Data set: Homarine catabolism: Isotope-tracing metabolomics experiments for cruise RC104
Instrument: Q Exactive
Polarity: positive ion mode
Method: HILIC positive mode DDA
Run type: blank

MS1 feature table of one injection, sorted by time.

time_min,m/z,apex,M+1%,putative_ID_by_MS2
16.53,95.0495,7.2e4,-,
16.58,165.0639,5.0e4,-,
16.72,133.0972,5.4e4,-,C5H13N2O2+
16.90,95.0495,6.4e4,-,
17.07,95.0495,7.1e4,-,
17.09,166.0709,5.5e4,-,
17.09,165.0639,4.6e4,-,
17.23,198.0091,3.9e4,-,
17.28,73.0848,6.5e4,-,
17.48,165.0639,4.6e4,-,
17.55,95.0495,7.2e4,-,
17.69,198.0092,3.6e4,-,
17.71,95.0496,7.4e4,-,
17.78,165.0639,4.5e4,-,
17.81,95.0495,8.3e4,-,
18.08,118.0351,5.5e4,-,
18.13,198.0092,4.2e4,-,
18.34,165.0639,4.9e4,-,
18.56,95.0495,8.7e4,-,
18.63,95.0495,9.1e4,-,
18.63,198.0090,3.8e4,-,
18.67,165.0638,4.1e4,-,
18.72,195.9743,5.4e4,-,
18.72,140.0042,4.9e4,-,
18.79,95.0495,1.0e5,-,
18.81,165.0639,3.8e4,-,
18.84,198.0092,3.7e4,-,
18.91,221.0232,4.2e4,-,
18.98,166.0709,5.3e4,-,
19.00,165.0639,4.2e4,-,
19.07,237.9871,8.1e4,-,
19.39,165.0640,5.4e4,-,
19.39,198.0092,3.9e4,-,
19.46,95.0496,1.0e5,-,
19.51,73.5324,4.0e4,-,
19.60,122.0064,1.8e5,-,
19.62,165.0639,5.2e4,-,
19.64,95.0495,1.2e5,-,
19.67,339.2639,1.2e5,21,
19.67,277.1989,5.7e4,-,
19.76,165.0639,4.1e4,-,
19.78,158.0148,6.3e4,-,
19.93,95.0495,1.1e5,-,
19.97,119.0397,4.3e4,-,
20.00,195.9743,5.3e4,-,
20.26,119.0397,4.2e4,-,
20.37,96.0812,1.4e5,-,
20.58,119.0397,4.8e4,-,
20.61,82.5376,1.3e5,-,
20.65,95.0495,1.2e5,-,
20.79,165.0639,4.5e4,-,
20.90,115.1232,3.4e5,-,C6H15N2+
20.90,195.9742,5.1e4,-,
20.90,165.0638,3.8e4,-,
20.93,95.0496,1.4e5,-,
21.04,165.0639,4.7e4,-,
21.11,73.0848,7.5e4,-,
21.13,165.0638,4.9e4,-,
21.18,84.0118,7.4e4,-,
21.37,165.0639,5.3e4,-,
21.41,95.0495,1.4e5,-,
21.58,165.0638,3.7e4,-,
21.72,165.0639,4.5e4,-,
21.74,95.0495,1.4e5,-,
21.76,119.0397,5.5e4,-,
21.83,391.2838,1.1e5,24,
21.87,73.5324,5.0e4,-,
21.97,165.0638,4.4e4,-,
22.03,165.0638,4.9e4,-,
22.05,95.0495,1.7e5,-,
22.22,152.0472,1.3e5,-,
22.33,82.5376,1.5e5,-,
22.56,165.0639,4.7e4,-,
22.61,88.0955,5.2e4,-,
22.63,391.2836,1.6e5,22,
22.66,119.0397,6.2e4,-,
22.68,73.0848,8.2e4,-,
22.80,391.2837,1.7e5,22,
22.80,165.0638,5.1e4,-,
22.94,119.0397,8.3e4,-,
22.96,143.0395,1.8e5,-,
22.96,75.1004,9.4e4,-,
22.96,165.0638,4.9e4,-,
23.04,436.3417,4.9e4,-,
23.13,96.0812,1.6e5,-,
23.13,247.9829,3.7e4,-,
23.15,124.0436,5.9e5,17,
23.15,143.0483,5.2e5,-,
23.15,312.9999,2.8e5,-,
23.15,183.0284,2.2e5,4,
23.15,314.9974,7.7e4,-,
23.15,199.0059,5.6e4,-,
23.15,171.9592,5.2e4,-,
23.18,165.0700,3.3e5,-,
23.18,124.0376,9.8e4,-,
23.20,180.0443,2.9e5,-,
23.20,199.0413,1.7e5,-,
23.20,239.0211,1.3e5,-,
23.20,165.0638,5.8e4,-,
23.20,201.0388,5.0e4,-,
23.22,197.0083,3.8e5,13,
23.22,225.0205,1.8e5,24,
23.22,231.9827,1.2e5,-,
23.22,318.1118,8.6e4,-,
23.22,241.0187,6.0e4,-,
23.22,157.9793,5.4e4,-,
23.22,151.0351,5.2e4,-,
23.22,156.9825,4.5e4,-,
23.22,396.9696,4.3e4,40,
23.22,233.9803,3.9e4,-,
23.25,123.0404,1.3e7,13,
23.25,181.0307,8.1e5,-,
23.25,95.0442,2.0e5,-,
23.25,182.0315,2.0e5,-,
23.25,173.9923,7.4e4,20,
23.25,166.0708,6.1e4,-,
23.25,102.1280,5.0e4,-,
23.27,75.1004,1.2e5,-,
23.30,155.9817,3.6e5,-,
23.30,269.0102,1.0e5,-,
23.30,140.0041,7.5e4,14,
23.32,141.0507,3.4e6,-,
23.32,166.0460,1.1e6,-,
23.32,98.0968,7.7e4,-,
23.32,143.0549,4.2e4,-,
23.32,198.0093,4.2e4,-,
23.34,126.0413,8.1e4,-,
23.34,314.0003,6.7e4,-,
23.34,165.0638,4.7e4,-,
23.34,140.0667,4.1e4,-,
23.36,125.0196,7.4e4,-,
23.36,120.0237,5.4e4,-,
23.36,328.9774,5.3e4,16,
23.36,240.0218,5.2e4,-,
23.36,159.0076,4.9e4,-,
23.38,142.0516,4.3e5,-,
23.38,167.0493,6.2e4,-,
23.38,200.0420,4.8e4,-,
23.41,168.0435,1.6e5,7,
23.41,167.0468,1.5e5,-,
23.41,119.0397,9.0e4,-,
23.41,284.9877,5.5e4,-,
23.41,101.9845,4.7e4,-,
23.43,97.9917,1.9e6,-,
23.43,182.0235,2.2e5,-,
23.43,140.9970,1.2e5,-,
23.43,160.0123,5.2e4,-,
23.43,165.0638,4.5e4,-,
23.46,143.0107,6.1e4,-,
23.50,95.0495,4.7e5,-,
23.50,159.0155,4.5e4,-,
23.53,158.0148,1.8e5,-,
23.53,84.0118,1.4e5,-,
23.55,82.0143,7.5e5,-,
23.55,118.0351,3.2e5,-,
23.55,143.0300,1.8e5,-,
23.55,190.9562,5.4e4,-,
23.55,99.0407,5.1e4,-,
23.57,120.0237,7.1e4,-,
23.59,184.0566,5.6e4,-,
23.59,176.0253,4.8e4,-,
23.59,101.0280,4.3e4,-,
23.61,130.9328,5.0e4,-,
23.64,240.9980,6.4e4,-,
23.66,182.0773,1.6e5,-,
23.73,119.0397,8.4e4,-,
23.73,165.0638,4.7e4,-,
23.77,102.0222,2.9e5,-,
23.77,157.0283,1.1e5,-,
23.77,132.9658,7.6e4,-,
23.77,120.0326,5.8e4,-,
23.79,100.0247,1.9e6,-,
23.79,116.0021,2.7e5,-,
23.79,98.9950,4.8e4,-,
23.82,261.1429,3.7e4,-,
23.84,95.0495,6.6e5,-,
23.84,83.0151,1.1e5,-,
23.84,195.9742,7.6e4,-,
23.84,83.0379,6.4e4,-,
23.84,156.9826,4.0e4,-,
23.86,118.0351,3.8e5,12,
23.86,101.0255,2.6e5,-,
23.88,154.9476,4.8e4,-,
23.88,267.9761,4.3e4,28,
23.91,179.9966,4.0e4,-,
23.93,120.9724,6.5e5,-,
23.93,223.9864,3.8e4,-,
23.95,159.0614,5.4e4,-,
24.00,220.9193,7.5e4,-,
24.02,222.9523,4.2e4,-,
24.04,83.0380,6.9e4,-,
24.04,326.8834,4.2e4,-,
24.06,74.0607,4.7e5,-,
24.06,137.9837,4.0e5,-,
24.06,96.9577,3.4e5,-,
24.06,103.0869,1.6e5,-,
24.06,244.9343,9.9e4,26,
24.06,140.0167,9.7e4,-,
24.06,178.9626,4.5e4,-,
24.08,122.0064,1.8e6,-,
24.08,149.0232,3.5e5,-,
24.08,260.9118,6.1e4,-,
24.08,80.9803,6.0e4,-,
24.08,219.9891,5.5e4,-,
24.08,218.9551,4.4e4,-,
24.11,82.0143,4.1e5,-,
24.11,350.8983,7.1e4,-,
24.13,284.9266,1.4e5,26,
24.13,140.9713,8.1e4,-,
24.13,288.9240,4.2e4,-,
24.15,391.2836,9.4e5,27,
24.15,124.0039,2.5e5,-,
24.15,419.3149,2.3e5,-,
24.15,436.3416,2.3e5,-,
24.15,123.0071,2.2e5,-,
24.15,163.0327,2.2e5,16,
24.15,98.9907,6.7e4,-,
24.15,80.9484,5.9e4,-,
24.15,416.8700,5.6e4,-,
24.15,128.9797,4.6e4,-,
24.15,246.9318,4.2e4,-,
24.17,165.0120,1.1e5,-,
24.20,95.0495,9.5e5,-,
24.20,161.9987,1.8e5,13,
24.20,77.0391,3.9e4,-,
24.20,160.0227,3.6e4,-,
24.22,121.9731,3.0e5,-,
24.22,83.0390,5.8e4,-,
24.24,128.9799,8.2e4,-,
24.24,188.9481,4.9e4,-,
24.24,91.0421,3.7e4,-,
24.25,74.0606,7.1e5,3,
24.25,391.2837,4.1e5,-,
24.25,180.9638,7.2e4,-,
24.25,86.0843,6.6e4,-,
24.25,374.8830,5.9e4,-,
24.27,149.0232,2.5e5,-,
24.27,203.9554,2.5e5,-,
24.27,180.9395,6.3e4,-,
24.27,112.0953,5.6e4,-,
24.27,187.9471,4.8e4,-,
24.27,312.8826,3.9e4,-,
24.29,128.9260,8.1e4,-,
24.29,128.9680,4.8e4,-,
24.31,189.9572,1.1e5,-,
24.32,61.0484,9.3e4,-,
24.32,458.8268,3.7e4,-,
24.34,125.0710,4.2e4,-,
24.35,113.0711,5.2e4,-,
24.35,245.0952,4.7e4,-,
24.35,126.0775,4.3e4,-,
24.35,626.8297,3.8e4,-,
24.35,820.8200,3.8e4,-,
24.37,215.0890,9.5e4,-,
24.37,163.9779,8.2e4,-,
24.38,99.0556,6.0e4,-,
24.38,128.9702,5.8e4,-,
24.38,425.8527,5.6e4,-,
24.38,128.8761,5.0e4,-,
24.38,294.9121,5.0e4,-,
24.38,466.8491,4.9e4,-,
24.38,144.1382,4.2e4,-,
24.38,102.9746,3.8e4,-,
24.40,128.9273,1.1e5,-,
24.40,266.9287,7.1e4,-,
24.40,482.8418,4.3e4,-,
24.40,131.1179,4.0e4,-,
24.41,169.9798,1.6e5,-,
24.41,438.8648,5.2e4,-,
24.41,499.8273,4.1e4,-,
24.41,136.1119,3.7e4,-,
24.43,129.3322,1.1e5,-,
24.43,116.1071,6.5e4,-,
24.43,455.8445,5.9e4,-,
24.44,550.8337,5.8e4,-,
24.44,508.8348,5.4e4,-,
24.44,756.8347,4.9e4,-,
24.44,294.9117,4.2e4,-,
24.44,572.8504,4.0e4,-,
24.45,95.0495,9.6e5,-,
24.45,215.0887,1.3e5,-,
24.45,94.5470,1.1e5,-,
24.45,622.3574,1.1e5,-,
24.45,413.8667,4.9e4,-,
24.45,210.0582,4.8e4,-,
24.45,586.7855,4.8e4,-,
24.47,253.9162,9.6e4,-,
24.47,832.8135,6.2e4,-,
24.47,159.0303,5.8e4,-,
24.47,687.8012,3.9e4,-,
24.49,128.9358,8.1e4,-,
24.49,140.0818,8.0e4,-,
24.49,604.8479,5.8e4,-,
24.49,808.7933,5.6e4,-,
24.49,64.9866,5.5e4,-,
24.49,728.3193,5.0e4,-,
24.50,290.8837,4.1e4,-,
24.52,82.5376,6.9e5,-,
24.52,129.0304,1.5e5,-,
24.52,588.8705,8.1e4,-,
24.52,528.8486,4.9e4,-,
24.52,227.9398,4.5e4,-,
24.52,454.8420,4.1e4,-,
24.53,227.9703,4.1e4,-,
24.55,94.5461,1.9e5,-,
24.55,128.8760,1.6e5,-,
24.55,292.8759,1.6e5,-,
24.55,402.8696,1.4e5,-,
24.55,334.8648,1.3e5,-,
24.55,336.8978,7.2e4,-,
24.55,885.2951,6.2e4,-,
24.55,564.8295,4.8e4,-,
24.55,360.8836,4.7e4,-,
24.55,611.3661,4.4e4,-,
24.55,294.9117,4.0e4,-,
24.56,129.3330,2.7e5,-,
24.56,484.8950,6.2e4,-,
24.56,587.8473,5.4e4,-,
24.56,739.8139,5.1e4,-,
24.56,105.0450,4.5e4,-,
24.56,122.0713,4.3e4,-,
24.57,198.1851,7.7e4,-,
24.57,149.0232,5.9e4,-,
24.57,466.8492,5.2e4,-,
24.57,864.8158,4.9e4,-,
24.57,253.9314,4.7e4,-,
24.57,602.3476,4.0e4,-,
24.59,60.0451,1.6e6,-,
24.59,95.0495,1.5e6,-,
24.59,128.9805,1.6e5,-,
24.59,128.9304,5.9e4,-,
24.59,438.8649,5.1e4,-,
24.59,426.8488,5.1e4,-,
24.60,508.8344,7.2e4,-,
24.60,160.0226,6.8e4,-,
24.60,129.0574,6.7e4,-,
24.60,90.0554,4.7e4,-,
24.61,402.8625,8.2e4,-,
24.61,294.9121,5.6e4,-,
24.61,228.9405,4.4e4,-,
24.63,101.0713,2.6e5,-,
24.63,83.5364,1.2e5,-,
24.63,529.3545,5.3e4,-,
24.63,125.0711,5.1e4,-,
24.63,261.1430,4.3e4,-,
24.64,209.9724,8.4e4,-,
24.64,128.9338,8.4e4,-,
24.64,488.8307,6.6e4,-,
24.64,509.8497,6.1e4,-,
24.64,117.1024,5.6e4,-,
24.64,728.8227,4.2e4,-,
24.66,219.0472,5.9e4,-,
24.67,444.8732,6.2e4,-,
24.69,139.1228,6.7e4,-,
24.69,625.8010,6.2e4,-,
24.69,571.8094,5.4e4,-,
24.70,128.5762,1.7e5,-,
24.70,215.0885,1.4e5,-,
24.70,253.9314,6.7e4,-,
24.70,583.8102,6.1e4,-,
24.70,113.0711,4.4e4,-,
24.71,128.9807,1.7e5,-,
24.71,62.0607,4.7e4,-,
24.72,128.8763,1.2e5,-,
24.74,402.8623,1.1e5,-,
24.74,541.8178,9.6e4,-,
24.74,602.8489,6.9e4,-,
24.74,728.3968,5.1e4,-,
24.75,128.9260,1.8e5,-,
24.75,129.0902,5.6e4,-,
24.75,336.8978,5.5e4,-,
24.75,117.0659,5.4e4,-,
24.75,227.9703,5.3e4,-,
24.75,187.9470,4.8e4,-,
24.77,119.0816,2.2e5,-,
24.77,686.8315,8.1e4,-,
24.78,581.8372,1.8e5,-,
24.78,87.0558,8.0e4,-,
24.78,611.3662,5.7e4,-,
24.78,88.0955,5.6e4,-,
24.79,549.3665,9.1e4,-,
24.79,477.8404,8.3e4,-,
24.79,823.7946,8.0e4,-,
24.79,123.6895,4.4e4,-,
24.79,124.0968,3.9e4,-,
24.81,644.3392,1.2e5,-,
24.81,656.8011,9.6e4,-,
24.81,766.8024,4.8e4,-,
24.82,128.5753,3.5e5,-,
24.82,129.3332,3.4e5,-,
24.82,687.8016,8.6e4,-,
24.82,235.8516,7.3e4,-,
24.82,742.7426,6.5e4,-,
24.82,63.1119,4.7e4,-,
24.82,62.8532,4.6e4,-,
24.82,80.9803,4.0e4,-,
24.82,525.8984,3.8e4,-,
24.83,210.0581,5.6e4,-,
24.83,508.8261,4.4e4,-,
24.85,655.3308,7.5e4,-,
